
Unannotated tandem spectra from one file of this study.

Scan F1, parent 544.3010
dominant [25-100%]	494.301 353.217 313.310 243.152 177.112 133.086

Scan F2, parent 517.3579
dominant [25-100%]	467.358 133.086 130.086 85.102 71.086

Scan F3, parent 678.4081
dominant [25-100%]	628.408 355.070 283.031 114.074 73.047

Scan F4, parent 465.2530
dominant [25-100%]	415.253 219.123 177.112 131.071

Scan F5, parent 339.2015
dominant [25-100%]	289.202 219.160 207.123 172.097 161.118 103.076 101.096 97.065 57.034

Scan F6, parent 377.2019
dominant [25-100%]	283.176 133.086 117.091 97.102 85.102 57.071
intermediate [5-25%]	327.202 197.227 83.086

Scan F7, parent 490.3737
dominant [25-100%]	440.374 100.112 79.055 67.055

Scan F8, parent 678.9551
dominant [25-100%]	628.955 385.368 327.201 283.175 221.138 199.125 177.112 161.117 133.086

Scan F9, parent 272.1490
dominant [25-100%]	222.149 91.055 87.045

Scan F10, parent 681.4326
dominant [25-100%]	631.433 623.509 613.341 569.314 385.368 336.257 333.188 254.143 210.116 188.103 166.090 133.086
intermediate [5-25%]	419.226 125.133

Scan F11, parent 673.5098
dominant [25-100%]	623.510 371.228 283.176 133.086 130.087 117.091 97.102 85.102
intermediate [5-25%]	327.202 83.086

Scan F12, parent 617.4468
dominant [25-100%]	567.447 177.112 133.086 127.148 117.091 103.076 97.102 89.060 83.086 73.065 57.071
intermediate [5-25%]	191.128 69.071
